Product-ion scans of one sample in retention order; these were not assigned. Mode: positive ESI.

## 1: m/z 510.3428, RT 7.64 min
155.008, 12 | 261.081, 4 | 319.183, 5 | 338.333, 13 | 369.326, 100 | 370.328, 24 | 371.332, 5 | 380.123, 4 | 449.286, 5 | 450.298, 5

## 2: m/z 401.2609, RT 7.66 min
119.955, 14 | 133.100, 13 | 172.097, 15 | 339.214, 14 | 343.187, 12 | 344.194, 14 | 345.197, 12 | 361.195, 12 | 399.301, 42 | 401.259, 100

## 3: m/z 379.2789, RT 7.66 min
105.068, 73 | 131.083, 87 | 133.099, 89 | 147.114, 91 | 157.100, 66 | 171.114, 74 | 185.130, 60 | 203.176, 74 | 269.222, 100 | 287.232, 83

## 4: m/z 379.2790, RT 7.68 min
105.069, 88 | 119.084, 58 | 131.083, 89 | 133.099, 98 | 171.114, 60 | 175.145, 70 | 185.128, 60 | 203.176, 68 | 269.221, 100 | 287.232, 90

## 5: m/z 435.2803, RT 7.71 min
112.998, 96 | 159.122, 7 | 169.024, 100 | 169.121, 7 | 170.029, 12 | 209.124, 8 | 281.096, 8 | 339.218, 10 | 379.116, 8 | 433.290, 9

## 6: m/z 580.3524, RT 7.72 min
98.983, 12 | 155.008, 11 | 173.020, 19 | 321.311, 19 | 395.346, 100 | 396.346, 27 | 408.340, 19 | 409.347, 14 | 475.318, 11 | 580.348, 10

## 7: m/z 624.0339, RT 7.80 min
393.969, 5 | 455.987, 4 | 475.993, 4 | 477.991, 6 | 540.005, 12 | 558.015, 5 | 622.029, 100 | 624.032, 3

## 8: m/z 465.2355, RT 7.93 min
215.063, 8 | 235.069, 8 | 252.925, 8 | 306.915, 8 | 309.117, 14 | 333.168, 8 | 379.697, 9 | 409.175, 19 | 410.178, 10 | 465.237, 100

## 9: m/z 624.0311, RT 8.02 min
393.970, 5 | 455.985, 4 | 475.994, 3 | 477.990, 5 | 540.006, 14 | 558.015, 5 | 622.029, 100

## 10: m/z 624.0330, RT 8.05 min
455.985, 3 | 477.987, 5 | 540.005, 10 | 558.013, 3 | 622.028, 100

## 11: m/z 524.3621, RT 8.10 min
184.068, 41 | 295.188, 19 | 313.211, 19 | 321.211, 15 | 331.218, 15 | 339.222, 20 | 352.351, 24 | 383.345, 100 | 384.352, 34 | 387.235, 22

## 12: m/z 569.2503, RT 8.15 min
155.031, 7 | 184.074, 16 | 205.124, 8 | 263.143, 7 | 281.189, 13 | 283.267, 8 | 287.003, 8 | 301.140, 10 | 475.769, 7 | 569.247, 100

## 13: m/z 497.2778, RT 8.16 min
120.081, 10 | 123.112, 11 | 166.061, 16 | 172.021, 10 | 184.071, 13 | 221.149, 11 | 441.212, 29 | 441.260, 11 | 442.212, 10 | 497.279, 100

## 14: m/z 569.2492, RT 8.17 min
281.192, 13 | 309.179, 14 | 310.183, 20 | 337.251, 17 | 365.247, 51 | 366.249, 15 | 421.301, 14 | 494.255, 23 | 504.341, 14 | 569.249, 100

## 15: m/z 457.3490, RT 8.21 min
113.002, 8 | 192.927, 6 | 233.119, 4 | 236.173, 4 | 285.261, 4 | 315.171, 4 | 317.147, 4 | 322.233, 5 | 402.036, 4 | 457.349, 100

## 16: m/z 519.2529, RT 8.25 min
184.070, 13 | 207.133, 8 | 250.925, 7 | 251.044, 10 | 269.057, 8 | 307.105, 8 | 363.167, 22 | 366.192, 8 | 419.225, 8 | 519.253, 100

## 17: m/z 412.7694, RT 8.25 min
137.999, 48 | 155.989, 34 | 163.011, 76 | 184.068, 45 | 319.191, 54 | 321.203, 100 | 322.205, 34 | 337.198, 49 | 339.215, 74 | 340.219, 37

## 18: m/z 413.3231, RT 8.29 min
95.089, 8 | 110.974, 9 | 163.011, 8 | 180.954, 11 | 319.195, 9 | 320.195, 8 | 321.208, 10 | 337.202, 8 | 339.218, 25 | 413.321, 100

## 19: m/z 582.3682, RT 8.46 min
155.007, 26 | 173.020, 15 | 175.009, 11 | 329.109, 16 | 393.087, 11 | 397.363, 100 | 398.365, 47 | 410.359, 18 | 525.176, 15 | 579.358, 13

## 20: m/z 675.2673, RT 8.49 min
184.070, 29 | 203.790, 3 | 289.090, 3 | 315.063, 4 | 369.203, 3 | 409.163, 8 | 410.169, 5 | 422.846, 3 | 471.117, 5 | 675.268, 100

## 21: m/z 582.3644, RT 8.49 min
98.981, 5 | 155.006, 15 | 173.017, 17 | 184.067, 7 | 260.047, 6 | 397.358, 100 | 398.363, 34 | 410.355, 10 | 477.327, 10 | 506.337, 6

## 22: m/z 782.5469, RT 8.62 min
146.978, 16 | 184.069, 100 | 577.503, 6 | 599.485, 9 | 723.474, 8 | 724.478, 4 | 782.548, 10

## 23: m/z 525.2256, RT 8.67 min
184.066, 11 | 185.078, 6 | 188.151, 5 | 233.187, 5 | 391.155, 9 | 392.149, 6 | 409.322, 5 | 485.266, 5 | 523.277, 6 | 525.225, 100

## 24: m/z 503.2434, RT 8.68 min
133.063, 20 | 171.113, 26 | 175.011, 34 | 227.042, 66 | 257.052, 28 | 283.104, 51 | 313.113, 100 | 314.115, 15 | 369.171, 15 | 447.183, 26

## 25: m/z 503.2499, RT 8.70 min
133.064, 19 | 171.115, 35 | 175.013, 39 | 227.044, 61 | 257.054, 29 | 283.106, 35 | 313.115, 100 | 314.120, 21 | 369.172, 11 | 447.189, 28

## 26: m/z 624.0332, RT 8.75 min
393.970, 5 | 415.972, 3 | 455.986, 3 | 475.993, 3 | 477.987, 6 | 540.005, 16 | 558.015, 5 | 622.029, 100 | 624.032, 3

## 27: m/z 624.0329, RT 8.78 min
331.952, 3 | 393.970, 4 | 413.975, 3 | 455.988, 3 | 475.993, 5 | 477.988, 5 | 540.006, 11 | 558.015, 4 | 622.029, 100

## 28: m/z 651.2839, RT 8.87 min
107.089, 43 | 120.089, 38 | 389.050, 55 | 511.402, 37 | 521.145, 60 | 522.147, 41 | 577.203, 100 | 633.276, 58 | 634.279, 54 | 651.280, 41

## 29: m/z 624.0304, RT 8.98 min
477.989, 5 | 540.005, 11 | 558.013, 4 | 622.028, 100

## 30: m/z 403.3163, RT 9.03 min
62.942, 7 | 69.961, 6 | 115.963, 7 | 151.008, 6 | 167.046, 6 | 171.137, 12 | 171.172, 6 | 227.932, 6 | 244.073, 6 | 403.317, 100

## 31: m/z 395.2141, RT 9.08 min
116.969, 41 | 158.991, 55 | 170.991, 53 | 173.007, 93 | 174.987, 76 | 184.982, 58 | 185.008, 76 | 189.002, 100 | 313.160, 51 | 331.172, 45

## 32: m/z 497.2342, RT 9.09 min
253.117, 34 | 257.076, 53 | 313.137, 54 | 323.194, 38 | 341.204, 68 | 369.201, 83 | 397.265, 32 | 425.258, 100 | 481.322, 47 | 497.236, 50

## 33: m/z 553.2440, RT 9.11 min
125.996, 6 | 128.961, 6 | 279.069, 6 | 296.053, 6 | 411.204, 6 | 411.382, 6 | 419.175, 13 | 506.346, 7 | 551.421, 5 | 553.246, 100

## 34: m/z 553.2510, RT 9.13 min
295.212, 6 | 331.205, 7 | 357.227, 5 | 411.384, 6 | 419.182, 6 | 464.213, 6 | 478.338, 6 | 504.340, 8 | 506.347, 10 | 553.251, 100

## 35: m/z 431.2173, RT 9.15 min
124.999, 16 | 137.136, 9 | 145.059, 9 | 157.025, 11 | 163.000, 9 | 185.057, 10 | 325.782, 9 | 331.009, 10 | 331.175, 12 | 431.218, 100

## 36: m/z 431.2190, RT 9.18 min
130.998, 18 | 151.101, 17 | 153.013, 17 | 163.013, 31 | 170.992, 20 | 181.990, 15 | 184.070, 32 | 190.010, 17 | 420.257, 22 | 431.218, 100

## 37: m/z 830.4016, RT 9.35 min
146.981, 19 | 184.070, 100 | 185.078, 19 | 427.305, 16 | 504.328, 15 | 596.253, 18 | 649.500, 19 | 769.441, 14 | 812.373, 22 | 830.406, 61

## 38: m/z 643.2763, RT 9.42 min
136.032, 4 | 219.015, 4 | 229.056, 6 | 275.170, 4 | 347.295, 4 | 354.176, 5 | 389.767, 4 | 506.343, 5 | 641.415, 4 | 643.277, 100

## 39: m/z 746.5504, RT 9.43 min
95.083, 18 | 135.113, 18 | 184.069, 100 | 265.246, 17 | 308.291, 11 | 603.521, 30 | 604.520, 16 | 605.466, 18 | 605.536, 93 | 606.539, 35

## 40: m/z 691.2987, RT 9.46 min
46.016, 5 | 184.074, 12 | 194.106, 5 | 214.966, 5 | 274.887, 5 | 369.181, 5 | 382.308, 5 | 600.355, 6 | 679.339, 5 | 691.296, 100

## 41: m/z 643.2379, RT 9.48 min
158.060, 3 | 172.056, 3 | 177.085, 3 | 184.063, 4 | 199.014, 3 | 254.041, 3 | 264.249, 3 | 440.251, 3 | 623.266, 6 | 643.237, 100

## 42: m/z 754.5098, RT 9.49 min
95.079, 14 | 121.089, 20 | 184.058, 99 | 307.274, 13 | 361.243, 48 | 362.252, 16 | 363.255, 100 | 364.262, 19 | 392.261, 16 | 643.240, 13

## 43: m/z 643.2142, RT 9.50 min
275.084, 2 | 303.192, 2 | 320.979, 2 | 354.169, 2 | 375.121, 3 | 391.123, 3 | 433.103, 3 | 623.239, 4 | 624.234, 2 | 643.215, 100

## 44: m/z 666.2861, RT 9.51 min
184.051, 12 | 334.134, 7 | 433.097, 10 | 469.042, 7 | 565.985, 8 | 566.190, 8 | 621.234, 100 | 621.952, 25 | 622.236, 69 | 623.241, 14

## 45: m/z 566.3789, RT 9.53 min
124.991, 8 | 155.002, 8 | 256.308, 8 | 394.377, 12 | 425.368, 100 | 426.370, 34 | 426.428, 8 | 447.258, 8 | 506.316, 9 | 507.327, 8

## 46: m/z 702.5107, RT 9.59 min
135.109, 17 | 184.064, 67 | 313.258, 54 | 339.277, 63 | 340.279, 22 | 364.240, 20 | 561.493, 16 | 563.511, 21 | 659.252, 100 | 660.260, 49

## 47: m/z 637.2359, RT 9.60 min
147.101, 10 | 336.988, 38 | 337.990, 9 | 393.043, 45 | 469.067, 8 | 525.124, 39 | 526.128, 19 | 581.179, 100 | 582.182, 28 | 637.237, 25

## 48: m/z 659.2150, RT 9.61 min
213.017, 2 | 220.039, 2 | 260.083, 2 | 273.951, 2 | 368.997, 2 | 527.125, 2 | 583.184, 2 | 584.188, 2 | 639.234, 4 | 659.215, 100

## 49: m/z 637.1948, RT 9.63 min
147.092, 9 | 239.005, 5 | 336.965, 38 | 393.018, 39 | 469.036, 8 | 525.088, 36 | 526.091, 10 | 581.142, 100 | 582.144, 34 | 637.194, 33

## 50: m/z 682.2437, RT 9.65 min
336.964, 15 | 393.016, 24 | 525.090, 17 | 526.092, 25 | 581.139, 39 | 582.143, 100 | 583.147, 40 | 637.193, 25 | 638.195, 66 | 639.199, 21

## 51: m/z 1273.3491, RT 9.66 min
525.075, 3 | 581.126, 29 | 582.128, 10 | 637.178, 100 | 638.180, 30 | 639.182, 6

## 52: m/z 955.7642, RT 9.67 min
393.007, 6 | 525.074, 9 | 526.076, 3 | 581.126, 55 | 582.129, 18 | 583.130, 3 | 637.178, 100 | 638.181, 32 | 639.185, 7

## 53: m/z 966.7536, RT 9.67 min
393.006, 5 | 525.073, 9 | 581.125, 52 | 582.130, 20 | 637.177, 100 | 638.180, 33 | 639.183, 7 | 659.155, 88 | 660.158, 33 | 661.158, 7

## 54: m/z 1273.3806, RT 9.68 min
525.086, 4 | 581.141, 38 | 582.143, 11 | 637.194, 100 | 638.196, 32 | 639.198, 6

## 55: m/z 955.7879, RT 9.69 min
336.965, 4 | 393.017, 11 | 525.087, 14 | 581.141, 69 | 582.142, 25 | 583.147, 5 | 637.193, 100 | 638.196, 38 | 639.196, 11

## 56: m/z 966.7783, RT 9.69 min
525.088, 11 | 581.140, 70 | 582.141, 24 | 583.142, 8 | 637.191, 94 | 638.195, 38 | 639.200, 9 | 659.169, 100 | 660.173, 44 | 661.176, 8

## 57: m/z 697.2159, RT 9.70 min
393.016, 5 | 525.086, 4 | 581.140, 17 | 582.142, 5 | 637.192, 12 | 638.193, 5 | 659.170, 100 | 660.172, 21

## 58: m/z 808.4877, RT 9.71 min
146.965, 31 | 184.052, 100 | 603.464, 9 | 604.467, 5 | 625.443, 19 | 626.445, 10 | 627.449, 4 | 749.423, 15 | 750.424, 11 | 808.489, 20

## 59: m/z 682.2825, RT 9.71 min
336.984, 44 | 395.043, 36 | 525.123, 24 | 526.124, 25 | 581.173, 80 | 582.178, 100 | 583.183, 46 | 637.231, 30 | 638.237, 46 | 639.237, 41

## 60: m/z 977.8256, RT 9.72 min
339.203, 28 | 342.245, 13 | 344.190, 17 | 502.270, 12 | 581.168, 10 | 637.233, 23 | 638.238, 13 | 659.211, 100 | 660.216, 27 | 661.213, 16

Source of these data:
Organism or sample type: Homo sapiens
Instrument: maXis
Preparation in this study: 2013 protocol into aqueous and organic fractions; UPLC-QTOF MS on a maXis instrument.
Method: organic extract, maXis
Material: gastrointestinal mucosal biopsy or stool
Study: Human dataset
MassIVE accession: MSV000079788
